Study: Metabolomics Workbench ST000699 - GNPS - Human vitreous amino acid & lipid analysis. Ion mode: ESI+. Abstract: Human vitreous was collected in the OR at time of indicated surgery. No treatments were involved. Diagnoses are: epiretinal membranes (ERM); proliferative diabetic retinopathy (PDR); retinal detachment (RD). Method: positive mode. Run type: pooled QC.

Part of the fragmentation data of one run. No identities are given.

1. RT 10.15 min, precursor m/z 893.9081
88.1130 100 / 89.1175 26 / 576.3741 8 / 576.5042 12 / 577.5092 15 / 578.5252 29 / 579.5352 7 / 580.5325 20 / 605.5402 9 / 606.5357 18 / 816.6366 10 / 825.7053 8 / 827.7280 7 / 828.6619 28 / 828.6755 8 / 834.7598 8 / 846.6716 30 / 858.7064 68 / 858.8142 11 / 876.7290 44 / 876.7867 9 / 893.8951 18

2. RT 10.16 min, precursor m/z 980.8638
102.1286 31 / 291.2318 3 / 575.5093 1 / 655.4995 3 / 822.7381 1 / 920.7240 1 / 945.7891 1 / 963.7188 30 / 980.8602 100

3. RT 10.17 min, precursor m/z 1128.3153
207.0318 1 / 221.0840 5 / 281.0514 6 / 295.1028 3 / 299.0615 1 / 341.0178 3 / 355.0701 18 / 369.1220 2 / 415.0367 2 / 429.0885 20 / 489.0561 1 / 503.1066 8 / 577.1256 3 / 651.1393 2 / 1095.2560 1 / 1111.2839 7 / 1124.6797 1 / 1128.3098 100

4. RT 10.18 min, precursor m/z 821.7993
263.2370 4 / 520.4430 4 / 521.4565 41 / 522.4600 65 / 523.4720 57 / 524.4745 88 / 547.4721 60 / 548.4752 100 / 549.4869 25 / 550.4910 48 / 575.5035 46 / 576.5066 91 / 577.5189 8 / 578.5219 20 / 603.5340 8 / 604.5384 25 / 804.7141 8 / 819.1027 5

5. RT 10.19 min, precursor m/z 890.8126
88.1137 34 / 575.5043 6 / 577.5179 24 / 579.5305 3 / 591.5056 1 / 603.5350 8 / 605.5511 1 / 617.5106 1 / 873.7510 6 / 890.8098 100

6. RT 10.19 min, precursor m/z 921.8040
203.1785 4 / 287.2357 3 / 293.2276 4 / 311.2372 6 / 312.2412 3 / 313.2738 10 / 314.2777 4 / 574.4908 5 / 575.5016 63 / 576.5067 100 / 599.5040 21 / 600.5069 40 / 601.5167 3 / 602.5234 4 / 622.4863 4 / 623.5042 11 / 624.5057 28 / 647.5011 14 / 648.5072 35 / 650.5215 6 / 904.7462 38 / 918.8242 4

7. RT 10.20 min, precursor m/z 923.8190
313.2543 12 / 314.2567 6 / 337.2739 7 / 339.2897 5 / 574.4902 6 / 575.5033 34 / 576.5060 55 / 599.5040 8 / 600.5063 17 / 601.5195 39 / 602.5226 72 / 623.5014 18 / 624.5076 33 / 625.5187 39 / 626.5225 80 / 628.5360 8 / 649.5187 24 / 650.5220 57 / 652.5385 11 / 888.7490 9 / 906.7620 100 / 920.8182 7

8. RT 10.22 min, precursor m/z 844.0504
184.0701 7 / 250.2444 8 / 254.2827 16 / 544.5430 100 / 549.4848 46 / 756.5427 54 / 813.9090 56 / 826.6884 43 / 826.8011 24

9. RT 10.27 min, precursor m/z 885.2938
264.2671 14 / 313.2727 6 / 563.5016 52 / 573.4871 18 / 575.5005 33 / 577.5129 16 / 580.8291 24 / 581.8359 14 / 585.4858 7 / 586.5934 17 / 587.5006 9 / 589.5212 7 / 599.4998 30 / 601.5167 18 / 611.5037 11 / 612.8867 12 / 613.8933 6 / 625.5157 8 / 855.7436 11 / 866.8283 100 / 867.7353 17 / 885.2874 42

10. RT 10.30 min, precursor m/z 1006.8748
60.0863 1 / 88.1125 1 / 102.1286 34 / 599.5054 4 / 600.5026 4 / 601.5154 5 / 602.5273 6 / 603.5338 2 / 625.5165 1 / 1006.8756 100

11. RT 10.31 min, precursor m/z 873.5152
261.2213 6 / 263.2374 4 / 313.2732 6 / 339.2903 4 / 573.4866 42 / 574.4909 40 / 575.5023 100 / 576.5065 96 / 577.5176 49 / 578.5212 49 / 599.5023 82 / 600.5060 89 / 601.5170 16 / 602.5200 18 / 838.7318 6 / 855.7410 16 / 856.7454 49

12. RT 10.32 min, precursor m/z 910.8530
262.2522 7 / 287.2358 8 / 327.2898 5 / 339.2887 7 / 563.5023 12 / 577.5176 18 / 589.5173 100 / 591.5316 13 / 599.5005 7 / 601.5170 11 / 603.5301 5 / 611.4984 26 / 612.6073 13 / 613.5161 19 / 623.5033 22 / 625.5157 17 / 630.6141 9 / 637.5191 13 / 651.5320 6 / 828.7172 5 / 892.8442 61 / 893.7577 42

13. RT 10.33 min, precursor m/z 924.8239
289.2515 6 / 339.2896 5 / 575.5032 11 / 576.5059 9 / 577.5157 23 / 578.5220 45 / 579.5248 40 / 597.4862 5 / 599.5019 29 / 601.5182 79 / 602.5208 4 / 603.5299 11 / 623.4998 5 / 624.5058 11 / 625.5168 92 / 627.5333 100 / 629.5467 13 / 650.5201 12 / 651.5265 20 / 889.7625 11 / 907.7719 94 / 921.8217 6

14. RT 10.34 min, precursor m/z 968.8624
88.1133 29 / 968.8594 100

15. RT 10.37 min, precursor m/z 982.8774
102.1286 39 / 848.7908 1 / 965.7308 3 / 982.8792 100

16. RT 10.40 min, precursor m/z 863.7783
59.0628 3 / 237.2209 2 / 239.2345 1 / 265.2528 2 / 339.2896 1 / 547.4590 2 / 549.4832 15 / 551.5009 13 / 564.4978 2 / 565.5032 1 / 566.5043 1 / 575.4988 17 / 576.5044 1 / 577.5147 13 / 578.5042 1 / 583.5319 3 / 589.4993 1 / 601.5203 1 / 603.5314 11 / 607.5251 2 / 831.7499 1 / 863.7740 100

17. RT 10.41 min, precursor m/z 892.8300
59.0634 1 / 88.1129 24 / 323.1010 1 / 551.5110 1 / 575.3925 1 / 576.5251 1 / 577.5182 5 / 579.5317 1 / 589.5183 3 / 591.3745 1 / 599.4996 1 / 605.5447 1 / 827.6602 3 / 845.6761 3 / 857.7103 3 / 875.7230 2 / 875.7775 2 / 889.8967 1 / 892.8242 100

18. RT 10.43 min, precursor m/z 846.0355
252.2644 4 / 546.5486 39 / 566.5786 13 / 574.5981 20 / 758.5395 31 / 758.5674 100 / 828.7202 16 / 828.8248 16

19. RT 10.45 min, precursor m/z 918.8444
612.8845 9 / 613.8898 100 / 614.8959 14 / 918.8436 5

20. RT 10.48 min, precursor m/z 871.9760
184.0703 29 / 243.2052 6 / 369.3564 100 / 572.5390 15 / 572.5782 95 / 572.6015 5 / 573.4697 34 / 574.5884 99 / 589.5093 10 / 598.5905 20 / 599.5093 10 / 600.5084 10 / 600.6026 35 / 784.5671 31 / 784.6002 11 / 784.6229 11 / 854.7576 54

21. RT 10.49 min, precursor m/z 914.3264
601.5158 2 / 603.5292 2 / 608.8574 5 / 609.8656 41 / 610.8726 46 / 611.8783 34 / 612.8837 19 / 613.8896 9 / 895.8596 5 / 914.3248 100

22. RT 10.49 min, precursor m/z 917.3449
611.8782 16 / 612.8835 100 / 613.8909 73 / 614.8941 9 / 917.3410 98

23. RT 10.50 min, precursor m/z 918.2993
612.8838 23 / 613.8891 100 / 614.8966 21

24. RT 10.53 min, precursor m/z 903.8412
59.0637 3 / 577.5123 5 / 578.5185 10 / 579.5225 10 / 580.5253 7 / 600.5068 13 / 601.5093 31 / 602.5195 62 / 603.5247 92 / 604.5306 100 / 605.5399 66 / 606.5438 55 / 607.5602 6 / 608.5587 4 / 628.5357 5 / 629.5402 12 / 630.5427 13 / 868.7694 7 / 886.7819 50

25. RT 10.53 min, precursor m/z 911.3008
579.5303 1 / 601.5267 2 / 602.5124 3 / 602.5422 1 / 603.5360 3 / 604.5296 5 / 605.5316 2 / 605.5558 1 / 605.8442 2 / 606.5435 3 / 606.8491 17 / 607.8508 20 / 608.8577 16 / 609.8636 15 / 610.8729 12 / 611.8765 9 / 612.8820 4 / 612.9081 1 / 629.5367 2 / 903.7444 2 / 907.8124 1 / 911.3072 100

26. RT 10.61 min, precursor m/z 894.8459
59.0647 2 / 88.1130 21 / 264.2707 1 / 551.5163 3 / 552.5099 2 / 573.4925 1 / 577.3927 1 / 577.5280 4 / 578.5056 2 / 579.5261 1 / 597.4713 1 / 829.6410 2 / 829.6748 5 / 847.6672 2 / 859.6724 3 / 859.7154 4 / 877.6938 2 / 877.7301 3 / 877.7520 2 / 894.8391 100

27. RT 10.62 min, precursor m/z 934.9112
102.1286 100 / 605.5438 7

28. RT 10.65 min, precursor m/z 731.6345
59.0635 35 / 184.0737 7 / 409.3912 4 / 654.3082 3 / 731.6436 100

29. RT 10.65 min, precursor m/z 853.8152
551.5003 13 / 552.5046 41 / 553.5073 58 / 554.5131 40 / 577.5192 10 / 578.5198 49 / 579.5244 100 / 580.5278 97 / 581.5397 3 / 695.5701 4

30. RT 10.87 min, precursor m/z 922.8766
59.0632 2 / 88.1128 14 / 515.4195 1 / 575.5017 1 / 577.5157 1 / 580.5220 1 / 601.5216 1 / 603.5573 1 / 606.5637 1 / 623.4914 1 / 623.5344 1 / 625.5046 1 / 649.5190 1 / 905.7290 1 / 905.7554 1 / 905.8968 1 / 905.9268 1 / 922.8679 100

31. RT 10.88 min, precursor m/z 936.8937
88.1131 26 / 102.1285 2 / 653.5507 1 / 936.8852 100

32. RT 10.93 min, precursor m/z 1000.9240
88.1131 15 / 152.1078 1 / 579.5225 4 / 579.5504 4 / 580.5417 1 / 605.5524 1 / 643.5209 1 / 687.6210 2 / 835.5298 1 / 863.5842 3 / 866.8096 10 / 872.7889 2 / 940.6943 4 / 947.6489 1 / 958.7002 1 / 983.6821 1 / 983.7087 1 / 983.8370 1 / 983.9543 1 / 1000.9241 100

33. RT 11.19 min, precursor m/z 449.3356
59.0629 100 / 102.1284 7

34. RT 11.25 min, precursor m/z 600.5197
88.1105 2 / 102.1284 41 / 127.1122 5 / 183.1761 2 / 327.2522 23 / 355.2860 6 / 383.3112 18 / 383.4499 2 / 411.3447 27 / 437.9760 2 / 439.3770 59 / 467.4061 3 / 565.4630 2 / 583.4542 3 / 600.5155 100

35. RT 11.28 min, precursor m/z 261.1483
88.1099 5 / 98.9768 100 / 99.9785 47 / 99.9899 17 / 117.9854 18 / 140.0028 39 / 140.9795 7 / 141.0025 56 / 142.0354 25 / 158.9981 42 / 159.9975 49 / 160.0338 32

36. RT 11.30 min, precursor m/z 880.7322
577.5052 5 / 578.5295 6 / 579.5321 56 / 580.5176 9 / 599.5178 2 / 606.5322 4 / 607.5687 24 / 607.5861 18 / 820.5680 5 / 880.7422 100

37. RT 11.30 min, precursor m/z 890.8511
369.3674 3 / 563.5345 4 / 565.5612 3 / 575.4939 7 / 589.5570 15 / 591.5654 70 / 593.5827 37 / 603.5145 2 / 603.5432 4 / 617.5836 49 / 619.5992 17 / 645.6102 8 / 873.8161 16 / 890.8469 100

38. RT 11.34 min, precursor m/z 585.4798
59.0635 26 / 88.1132 2 / 413.2760 14 / 483.3449 4 / 508.3436 8 / 526.3361 7 / 550.4742 2 / 568.3845 5 / 585.4873 100

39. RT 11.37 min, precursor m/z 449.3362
59.0629 93 / 102.1282 4 / 271.1932 4 / 367.2442 4 / 388.8935 6 / 388.9189 6 / 449.3408 100

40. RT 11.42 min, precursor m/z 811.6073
147.1162 3 / 184.0732 18 / 185.0760 2 / 323.2244 4 / 369.3510 63 / 370.3637 2 / 383.2488 11 / 401.2580 3 / 751.5901 63 / 769.5885 25 / 769.6240 5 / 811.6028 100

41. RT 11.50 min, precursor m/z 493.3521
102.1282 100 / 103.1321 30 / 327.2525 4 / 349.2376 3 / 493.3500 63

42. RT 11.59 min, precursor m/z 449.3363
59.0628 100 / 102.1271 3 / 344.8935 5 / 367.2385 8 / 388.9356 4 / 449.3351 94

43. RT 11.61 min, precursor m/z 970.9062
369.3456 4 / 601.5176 19 / 621.2787 4 / 647.6321 4 / 649.5929 4 / 671.5780 33 / 671.6325 100 / 673.6477 84 / 697.6301 9 / 697.6529 5 / 845.5601 4 / 863.5466 4 / 953.8871 35

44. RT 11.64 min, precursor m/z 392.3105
71.0871 4 / 149.0232 100 / 150.0267 50 / 167.0336 15 / 168.0372 7 / 279.1573 4 / 280.1618 7

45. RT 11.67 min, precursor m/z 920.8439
369.3494 15 / 621.5630 4 / 623.5740 100 / 647.5755 8 / 649.5862 5 / 920.8409 92

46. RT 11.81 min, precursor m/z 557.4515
59.0635 33 / 88.1086 2 / 415.2820 5 / 437.2229 6 / 437.2628 9 / 455.2738 5 / 479.2466 13 / 480.2472 6 / 497.2581 8 / 540.3687 5 / 540.4106 7 / 557.4511 100

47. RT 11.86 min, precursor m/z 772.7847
97.1006 4 / 125.1316 5 / 139.1493 4 / 153.1584 4 / 184.0718 9 / 279.2305 15 / 413.0926 3 / 433.4047 3 / 475.5231 55 / 492.5539 6 / 668.7983 3 / 755.5219 4 / 755.7617 95 / 755.8093 11 / 772.7859 100

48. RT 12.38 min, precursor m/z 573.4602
59.0634 7 / 102.1288 6 / 155.1423 6 / 327.2476 3 / 328.2558 5 / 355.2834 12 / 356.2868 24 / 383.3144 49 / 384.3187 100 / 411.3441 14 / 412.3488 41

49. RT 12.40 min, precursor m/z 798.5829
149.0231 19 / 167.0334 6 / 261.1488 4 / 279.1593 8 / 391.2827 100 / 408.3081 4 / 738.3936 5 / 738.4398 3 / 747.4982 4 / 798.5744 14

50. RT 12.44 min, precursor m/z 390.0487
57.0722 4 / 127.1118 7 / 155.1418 6 / 201.1488 24 / 229.1449 4 / 229.1785 29 / 271.9397 5 / 303.9794 3 / 346.0208 5 / 355.2833 100 / 373.2913 4

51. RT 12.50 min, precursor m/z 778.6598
221.0473 12 / 237.0425 9 / 461.2918 3 / 473.3269 15 / 489.3262 4 / 491.3414 16 / 725.6121 7 / 731.5792 4 / 743.6196 100 / 761.6279 28 / 778.6575 81

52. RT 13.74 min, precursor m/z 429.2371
88.1126 6 / 89.1162 1 / 102.1267 3 / 102.1346 1 / 103.1275 1 / 104.9933 3 / 163.1101 1 / 165.0913 7 / 295.1956 2 / 309.1738 2 / 324.9458 1 / 324.9940 3 / 341.0195 5 / 342.9360 1 / 342.9622 1 / 368.9132 2 / 368.9506 4 / 368.9785 4 / 383.3310 4 / 385.0083 2 / 429.2388 100

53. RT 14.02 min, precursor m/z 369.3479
147.1167 4 / 161.1326 8 / 164.9537 27 / 182.9632 8 / 192.9586 8 / 266.9789 100 / 286.9493 7 / 308.9948 3 / 369.3503 73

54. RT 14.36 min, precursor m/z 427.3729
88.1127 6 / 102.1309 3 / 104.9911 18 / 185.1179 47 / 262.9813 74 / 280.9726 18 / 323.0121 5 / 323.0248 4 / 339.0341 6 / 339.0471 4 / 344.9834 100 / 355.8763 4 / 357.0585 8 / 366.9180 6 / 366.9568 13 / 366.9842 8 / 410.2765 8 / 410.3923 6 / 427.3765 22

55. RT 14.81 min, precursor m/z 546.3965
127.1113 6 / 155.1427 8 / 156.1465 5 / 327.2542 4 / 328.2549 9 / 329.2595 12 / 355.2840 36 / 356.2870 92 / 357.2238 8 / 357.2906 100 / 371.2401 4 / 383.3156 21 / 384.3200 47 / 385.2617 11 / 385.3217 64 / 413.2874 5 / 427.3048 17 / 511.3661 10 / 529.3754 16 / 546.3987 50

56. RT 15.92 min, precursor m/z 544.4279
127.1115 4 / 155.1426 6 / 327.2525 9 / 355.2841 100 / 383.3149 66

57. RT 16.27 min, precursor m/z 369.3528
164.9544 27 / 182.9644 7 / 192.9604 7 / 265.0183 3 / 266.9788 100 / 308.9991 3 / 369.3513 40

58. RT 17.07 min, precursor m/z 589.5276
59.0629 49 / 88.1121 8 / 89.1156 4 / 384.3188 8 / 413.2672 20 / 413.2879 2 / 528.9600 6 / 589.5261 100

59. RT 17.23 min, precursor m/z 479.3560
88.1132 100 / 89.1161 21

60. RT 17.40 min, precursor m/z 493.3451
102.1283 97 / 103.1315 26 / 327.2530 7 / 349.2359 6 / 493.3494 100

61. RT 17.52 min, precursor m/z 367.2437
88.1131 10 / 89.1167 4 / 104.9911 1 / 105.0313 1 / 180.9771 1 / 202.0485 2 / 220.9702 14 / 223.9757 1 / 246.9404 1 / 246.9611 1 / 247.8913 1 / 263.0178 17 / 264.9957 1 / 265.9891 4 / 279.0945 5 / 280.0952 17 / 280.9186 1 / 281.0300 2 / 306.9394 2 / 306.9990 4 / 307.0482 1 / 367.2456 100

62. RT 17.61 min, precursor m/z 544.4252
127.1118 4 / 155.1427 6 / 327.2529 8 / 355.2841 100 / 383.3151 67

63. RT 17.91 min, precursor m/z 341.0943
98.9757 3 / 152.0601 5 / 153.0679 3 / 158.9028 11 / 158.9970 4 / 160.9946 3 / 174.9313 2 / 184.9582 3 / 215.0289 2 / 218.9604 11 / 220.9418 3 / 228.0891 3 / 229.0397 4 / 233.0342 2 / 236.9689 5 / 258.9388 3 / 273.8976 9 / 283.8928 6 / 298.9561 4 / 313.9403 5 / 314.8735 8 / 341.0928 100

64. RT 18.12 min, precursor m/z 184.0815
82.9987 82 / 101.0088 100 / 111.0041 4 / 119.0184 17 / 124.0244 58 / 142.0342 16 / 143.0183 12 / 143.0548 38 / 161.0283 5 / 161.0657 21 / 184.0810 11

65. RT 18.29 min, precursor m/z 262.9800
82.9981 18 / 98.9813 9 / 99.9761 7 / 101.0115 54 / 101.9730 8 / 102.9707 12 / 104.9923 66 / 119.0186 10 / 142.0371 14 / 143.0181 44 / 143.0341 6 / 143.0532 17 / 161.0282 19 / 161.0421 17 / 161.0627 18 / 162.0052 10 / 180.9834 14 / 203.0371 34 / 203.0750 35 / 203.1013 34 / 222.0357 10 / 262.9825 100

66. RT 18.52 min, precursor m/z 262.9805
82.9983 18 / 98.9765 11 / 101.0090 47 / 102.9688 6 / 104.9928 55 / 119.0180 7 / 143.0189 53 / 143.0562 24 / 161.0293 21 / 161.0655 12 / 162.0036 13 / 177.0410 2 / 180.9780 14 / 202.9752 4 / 203.0378 16 / 203.0762 28 / 203.1118 14 / 220.9704 5 / 221.0856 4 / 262.9808 100
